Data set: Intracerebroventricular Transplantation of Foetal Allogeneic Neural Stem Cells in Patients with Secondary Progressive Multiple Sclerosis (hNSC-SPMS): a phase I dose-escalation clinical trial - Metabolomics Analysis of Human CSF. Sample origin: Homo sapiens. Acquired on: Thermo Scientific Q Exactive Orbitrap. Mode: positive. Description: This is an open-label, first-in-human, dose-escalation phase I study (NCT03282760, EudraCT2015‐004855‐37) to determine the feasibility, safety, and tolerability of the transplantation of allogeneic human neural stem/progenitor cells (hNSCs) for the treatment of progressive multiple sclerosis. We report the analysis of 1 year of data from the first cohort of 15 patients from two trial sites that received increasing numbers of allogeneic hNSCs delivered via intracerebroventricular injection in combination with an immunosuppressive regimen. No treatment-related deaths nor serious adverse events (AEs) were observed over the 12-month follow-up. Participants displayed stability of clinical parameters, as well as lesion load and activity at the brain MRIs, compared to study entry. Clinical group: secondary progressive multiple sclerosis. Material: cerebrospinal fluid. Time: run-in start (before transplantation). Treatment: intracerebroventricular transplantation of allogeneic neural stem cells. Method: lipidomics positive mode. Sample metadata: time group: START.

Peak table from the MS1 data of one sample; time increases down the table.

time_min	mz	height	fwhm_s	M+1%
1.43	342.071	6.5e4	48	-
1.43	568.191	5.8e4	65	-
1.43	346.126	4.5e4	32	-
1.43	305.109	4.2e4	14	-
1.43	139.988	3.4e4	15	-
1.43	762.179	2.7e4	11	-
1.45	209.117	2.3e5	36	14
1.45	521.118	2.1e5	8	43
1.45	561.110	2.1e5	6	48
1.45	447.099	1.5e5	10	41
1.45	170.117	1.2e5	87	-
1.45	487.093	1.1e5	11	36
1.45	577.084	9.7e4	5	-
1.45	465.110	6.3e4	6	-
1.45	461.289	4.9e4	28	-
1.47	597.181	1.4e5	5	43
1.47	205.086	5.1e4	29	-
1.47	503.066	4.5e4	5	-
1.49	285.242	2.0e5	5	-
1.49	618.100	1.5e5	8	-
1.49	385.243	1.5e5	5	-
1.49	422.133	1.5e5	4	-
1.49	326.093	1.3e5	81	-
1.49	303.253	1.2e5	5	-
1.49	354.285	9.8e4	162	-
1.49	297.203	7.9e4	4	-
1.49	505.177	5.5e4	38	-
1.49	279.148	4.7e4	27	-
1.49	283.263	4.1e4	15	-
1.49	611.167	2.8e4	15	-
1.49	182.032	2.7e4	14	-
1.53	339.289	1.1e5	16	-
1.53	632.153	1.0e5	5	-
1.53	308.116	8.4e4	15	-
1.53	341.305	4.5e4	11	-
1.55	359.062	2.6e5	10	-
1.55	133.013	2.5e5	7	-
1.55	243.071	2.5e5	5	-
1.55	308.025	2.2e5	7	-
1.55	289.076	2.0e5	8	-
1.55	270.068	2.0e5	8	-
1.55	265.019	1.8e5	12	-
1.55	125.100	1.8e5	8	-
1.55	345.067	1.6e5	6	-
1.55	268.089	1.5e5	10	-
1.55	290.058	1.5e5	8	-
1.55	522.204	1.2e5	7	-
1.55	178.476	1.1e5	6	-
1.55	561.097	1.1e5	5	-
1.55	291.038	1.1e5	10	-
1.55	177.102	8.1e4	11	-
1.55	221.087	6.5e4	48	-
1.55	556.442	6.0e4	9	-
1.55	187.144	5.1e4	76	-
1.55	139.123	5.1e4	38	-
1.57	170.034	2.5e5	8	-
1.57	194.030	2.5e5	8	-
1.57	288.078	2.5e5	8	-
1.57	177.126	2.3e5	8	-
1.57	253.016	2.0e5	8	-
1.57	235.118	2.0e5	6	-
1.57	253.996	2.0e5	7	-
1.57	295.175	1.7e5	8	-
1.57	134.640	1.7e5	10	-
1.57	254.014	1.7e5	7	-
1.57	345.102	1.5e5	8	-
1.57	286.009	1.4e5	9	-
1.57	271.065	1.4e5	10	-
1.57	291.056	1.4e5	9	-
1.57	269.977	1.3e5	5	-
1.57	208.040	1.3e5	8	-
1.57	342.018	1.3e5	6	-
1.57	438.615	1.2e5	7	-
1.57	194.070	1.2e5	9	-
1.57	247.012	1.1e5	8	-
1.57	339.093	1.1e5	6	-
1.57	329.035	1.0e5	8	-
1.57	272.048	1.0e5	12	-
1.57	344.087	1.0e5	10	-
1.57	206.044	1.0e5	6	-
1.57	327.147	9.6e4	10	-
1.57	526.316	8.6e4	37	-
1.57	401.166	8.3e4	10	-
1.57	150.731	8.1e4	6	-
1.57	234.007	6.5e4	7	-
1.57	195.068	6.5e4	8	-
1.57	273.027	6.3e4	7	-
1.57	255.125	6.1e4	12	-
1.57	327.095	5.2e4	38	-
1.57	268.066	4.6e4	7	-
1.59	255.108	1.3e5	16	-
1.59	267.998	8.5e4	7	-
1.59	176.985	7.1e4	7	-
1.59	173.128	6.4e4	189	-
1.59	254.127	4.8e4	11	-
1.61	357.050	2.2e5	12	32
1.61	252.148	2.0e5	10	-
1.61	161.066	1.9e5	119	-
1.61	382.044	1.2e5	12	-
1.61	248.988	1.1e5	11	-
1.61	411.250	8.8e4	5	-
1.61	397.292	8.7e4	16	-
1.61	473.264	8.1e4	12	-
1.61	283.263	5.1e4	11	-
1.61	239.149	4.9e4	21	-
1.61	128.107	4.7e4	10	-
1.61	279.232	4.2e4	34	-
1.63	373.294	2.4e5	9	-
1.63	361.007	1.7e5	8	-
1.63	390.321	1.3e5	11	-
1.63	238.078	1.2e5	5	-
1.63	473.081	1.2e5	9	-
1.63	466.104	1.1e5	7	-
1.63	533.138	1.1e5	7	-
1.63	471.060	1.1e5	10	-
1.63	265.252	9.9e4	13	-
1.63	431.348	9.1e4	6	-
1.63	419.242	8.8e4	49	-
1.63	374.079	8.2e4	12	-
1.63	670.218	7.4e4	57	-
1.63	489.058	7.4e4	7	-
1.63	171.149	6.8e4	103	-
1.63	265.095	6.5e4	10	-
1.63	326.965	5.9e4	11	-
1.63	614.482	5.0e4	17	-
1.63	417.033	4.8e4	7	-
1.63	203.088	4.5e4	11	-
1.65	159.033	1.1e5	83	-
1.65	416.036	9.1e4	15	-
1.65	332.331	9.0e4	13	-
1.65	254.132	5.0e4	12	-
1.65	475.094	3.9e4	11	-
1.67	264.171	6.7e4	17	-
1.67	269.247	4.4e4	9	-
1.67	210.120	3.8e4	11	-
1.69	342.072	5.2e4	7	-
1.69	423.214	4.5e4	6	-
1.69	260.080	4.3e4	7	-
1.71	613.146	9.6e4	6	-
1.71	337.075	8.6e4	17	-
1.74	635.128	2.5e5	5	48
1.74	447.100	1.6e5	10	-
1.74	595.136	1.4e5	6	43
1.74	651.102	1.2e5	6	49
1.74	218.070	7.3e4	73	-
1.74	269.211	6.1e4	79	-
1.74	265.168	5.8e4	12	-
1.74	204.090	5.1e4	12	-
1.74	361.102	5.0e4	11	-
1.76	367.070	6.3e4	10	-
1.76	344.984	6.2e4	7	-
1.76	299.257	4.3e4	9	-
1.78	561.109	1.3e5	5	-
1.78	496.340	8.7e4	9	-
1.78	395.226	6.5e4	42	-
1.78	468.390	4.3e4	6	-
1.80	704.211	1.3e5	36	66
1.80	522.118	1.3e5	16	-
1.80	218.106	6.1e4	10	-
1.80	146.154	4.8e4	6	-
1.80	226.109	4.7e4	11	-
1.82	536.165	2.3e5	5	-
1.82	331.284	2.3e5	6	-
1.82	223.155	8.6e4	11	-
1.82	297.223	5.8e4	7	-
1.82	180.978	5.2e4	15	-
1.82	211.144	5.1e4	14	-
1.82	146.117	4.7e4	12	-
1.82	158.117	4.4e4	14	-
1.82	201.097	4.3e4	15	-
1.82	203.093	3.3e4	10	-
1.84	191.000	1.9e5	12	-
1.84	308.025	1.5e5	13	-
1.84	269.977	1.1e5	12	-
1.84	248.988	1.0e5	8	-
1.84	282.279	9.5e4	6	-
1.84	130.159	4.0e4	11	-
1.86	422.134	2.1e5	10	-
1.86	526.431	9.8e4	11	-
1.86	143.055	9.3e4	75	-
1.86	371.903	8.3e4	11	-
1.86	670.242	7.7e4	17	-
1.86	273.045	6.0e4	9	-
1.86	200.996	5.2e4	12	-
1.88	285.242	2.4e5	8	-
1.88	385.243	1.8e5	8	-
1.88	303.253	1.3e5	10	-
1.88	268.089	1.1e5	11	-
1.88	140.986	4.8e4	17	-
1.90	303.055	2.6e5	9	-
1.90	265.089	2.6e5	12	-
1.90	213.078	2.4e5	7	-
1.90	133.013	2.3e5	7	-
1.90	285.027	2.1e5	9	-
1.90	177.126	1.9e5	7	-
1.90	153.021	1.7e5	6	-
1.90	267.998	1.6e5	10	-
1.90	253.017	1.5e5	12	-
1.90	153.003	1.5e5	7	-
1.90	194.030	1.4e5	6	-
1.90	254.014	1.4e5	7	-
1.90	265.019	1.3e5	11	-
1.90	324.986	1.2e5	13	-
1.90	345.102	1.2e5	7	-
1.90	345.067	1.2e5	13	-
1.90	208.040	1.1e5	18	-
1.90	438.616	9.9e4	7	-
1.90	270.975	9.3e4	9	-
1.90	633.151	9.2e4	8	-
1.90	178.476	9.2e4	6	-
1.90	194.047	8.4e4	7	-
1.90	291.056	8.0e4	10	-
1.90	295.175	7.8e4	7	-
1.90	325.022	7.7e4	34	-
1.90	177.102	5.2e4	6	-
1.92	212.081	2.6e5	9	-
1.92	230.998	2.5e5	6	-
1.92	210.991	2.4e5	7	-
1.92	230.981	2.2e5	7	-
1.92	288.079	2.1e5	10	-
1.92	522.204	2.1e5	6	-
1.92	360.118	1.9e5	7	-
1.92	252.035	1.9e5	10	-
1.92	192.980	1.6e5	9	-
1.92	152.023	1.6e5	10	-
1.92	147.062	1.4e5	15	-
1.92	239.076	1.4e5	9	-
1.92	235.118	1.4e5	5	-
1.92	134.640	1.3e5	9	-
1.92	289.076	1.3e5	13	-
1.92	329.035	1.2e5	17	-
1.92	170.034	1.2e5	7	-
1.92	344.087	1.2e5	6	-
1.92	462.856	1.2e5	9	-
1.92	538.197	9.9e4	10	-
1.92	342.018	9.6e4	17	-
1.92	536.220	9.5e4	5	-
1.92	286.009	8.6e4	16	-
1.92	268.034	8.4e4	9	-
1.92	327.056	8.2e4	34	-
1.92	327.147	7.9e4	11	-
1.92	148.065	6.8e4	9	-
1.92	253.996	6.2e4	11	-
1.92	158.972	6.1e4	16	-
1.92	287.006	6.0e4	8	-
1.94	185.086	9.5e4	93	-
1.94	482.404	9.4e4	21	-
1.94	438.379	7.9e4	23	-
1.96	709.147	2.0e5	5	53
1.96	745.217	2.0e5	6	-
1.96	562.100	1.4e5	6	-
1.96	433.084	1.2e5	10	-
1.96	490.108	9.7e4	5	-
1.98	547.118	2.6e5	7	-
1.98	487.165	2.5e5	4	-
1.98	401.075	2.5e5	7	-
1.98	561.096	2.4e5	5	-
1.98	605.178	2.3e5	5	-
1.98	360.027	2.2e5	7	-
1.98	523.069	1.9e5	5	-
1.98	606.179	1.7e5	4	-
1.98	382.043	1.7e5	10	-
1.98	361.025	1.5e5	11	-
1.98	567.118	1.5e5	5	-
1.98	433.047	1.4e5	7	-
1.98	627.159	1.1e5	5	-
1.98	509.171	8.7e4	5	-
1.98	352.320	7.5e4	12	-
1.98	526.316	7.4e4	15	-
1.98	597.115	6.6e4	10	-
1.98	358.049	4.6e4	12	-
2.00	238.078	2.0e5	10	-
2.00	471.060	1.5e5	5	-
2.00	491.125	1.5e5	9	-
2.00	589.327	1.4e5	4	-
2.00	635.127	1.3e5	5	50
2.00	420.331	6.1e4	11	-
2.00	596.136	6.0e4	9	-
2.00	473.265	5.7e4	15	-
2.00	168.102	4.8e4	33	-
2.02	466.104	1.3e5	5	-
2.02	227.106	4.2e4	14	-
2.04	655.131	2.3e5	4	-
2.04	437.272	6.2e4	31	-
2.04	187.144	4.7e4	13	-
2.06	595.137	1.2e5	10	-
2.08	387.310	1.6e5	9	-
2.08	563.090	1.4e5	10	-
2.08	452.394	8.4e4	10	-
2.08	228.159	6.2e4	67	-
2.08	489.091	3.8e4	6	-
2.10	542.102	7.7e4	9	-
2.10	341.305	6.2e4	10	-
2.10	329.007	5.3e4	15	-
2.10	299.257	4.2e4	6	-
2.10	297.278	3.8e4	7	-
2.12	724.409	2.1e5	7	59
2.12	659.287	1.9e5	7	-
2.12	198.204	6.2e4	9	-
2.12	203.076	6.2e4	16	-
2.14	616.142	2.5e5	9	-
2.14	573.147	1.8e5	7	-
2.14	778.209	1.4e5	6	-
2.14	336.326	7.1e4	11	-
2.14	148.065	5.9e4	15	-
2.14	262.150	4.4e4	9	-
2.14	248.053	4.2e4	10	-
2.17	371.303	2.4e5	10	39
2.17	281.042	2.3e5	10	-
2.17	536.166	2.2e5	10	-
2.17	554.542	1.9e5	10	-
2.17	612.217	1.7e5	9	-
2.17	553.819	1.7e5	10	-
2.17	343.050	1.1e5	7	-
2.17	266.989	1.1e5	9	-
2.17	610.238	1.1e5	10	-
2.17	619.141	9.5e4	10	-
2.17	611.239	9.0e4	7	-
2.17	563.165	9.0e4	11	-
2.17	450.340	8.8e4	12	-
2.17	597.115	8.8e4	25	-
2.17	301.066	7.5e4	11	-
2.17	133.013	7.1e4	6	-
2.17	286.989	6.7e4	7	-
2.17	225.159	6.5e4	56	-
2.18	613.145	2.5e5	7	-
2.18	745.219	1.2e5	6	-
2.18	371.903	8.6e4	10	-
2.18	221.085	6.3e4	25	-
2.18	227.045	5.7e4	5	-
2.18	354.335	5.4e4	9	-
2.18	289.076	5.3e4	6	-
2.18	271.066	5.0e4	10	-
2.18	327.057	4.7e4	9	-
2.20	475.003	2.1e5	6	-
2.20	282.279	1.3e5	10	-
2.20	656.194	1.3e5	7	-
2.20	507.066	1.1e5	10	-
2.20	159.019	3.5e4	9	-
2.23	572.149	9.0e4	7	-
2.25	668.176	1.7e5	4	-
2.25	730.244	1.6e5	4	-
2.25	644.188	1.1e5	5	-
2.27	238.078	2.2e5	6	-
2.27	239.076	1.8e5	6	-
2.27	181.071	1.7e5	6	-
2.27	506.087	1.5e5	17	-
2.29	545.080	2.3e5	9	36
2.29	709.145	1.5e5	9	63
2.29	706.188	1.2e5	7	-
2.29	450.114	1.0e5	10	-
2.29	508.189	8.5e4	6	-
2.29	228.196	8.1e4	154	-
2.29	163.060	7.8e4	6	-
2.29	436.342	5.9e4	6	-
2.29	489.055	5.6e4	14	-
2.29	521.117	5.2e4	23	-
2.31	688.159	2.0e5	6	-
2.31	689.163	1.5e5	6	-
2.31	358.049	3.4e4	7	-
2.33	947.234	2.5e5	5	90
2.33	561.098	2.4e5	6	54
2.33	523.068	2.3e5	5	-
2.33	475.185	1.9e5	7	-
2.33	491.125	1.9e5	6	-
2.33	567.118	1.8e5	6	-
2.33	627.161	1.8e5	6	-
2.33	433.048	1.6e5	6	-
2.33	507.156	1.5e5	6	-
2.33	695.094	1.3e5	10	-
2.33	433.065	1.3e5	12	-
2.33	586.149	8.9e4	11	-
2.33	433.084	8.7e4	10	-
2.33	361.007	7.8e4	9	-
2.33	583.082	6.1e4	5	-
2.33	363.253	5.0e4	9	-
2.33	227.106	4.1e4	27	-
2.35	382.044	2.1e5	7	-
2.35	344.976	1.7e5	7	-
2.35	419.085	1.5e5	6	-
2.35	589.098	1.1e5	6	-
2.35	415.341	1.0e5	5	-
2.35	696.096	9.7e4	10	-
2.35	342.997	6.1e4	6	-
2.37	243.071	2.6e5	6	-
2.37	655.132	2.3e5	6	-
2.37	656.135	1.7e5	5	-
2.37	657.129	8.6e4	6	-
2.37	392.110	7.0e4	20	-
2.37	209.201	4.6e4	156	-
2.37	209.128	3.5e4	13	-
2.39	610.182	5.2e4	10	-
2.43	310.310	1.7e5	9	-
2.43	337.075	3.8e4	34	-
2.45	779.208	1.4e5	5	-
2.45	381.297	8.1e4	8	-
2.45	341.305	4.7e4	18	-
2.47	655.168	6.9e4	6	-
2.47	619.097	6.3e4	8	-
2.47	598.114	5.0e4	10	-
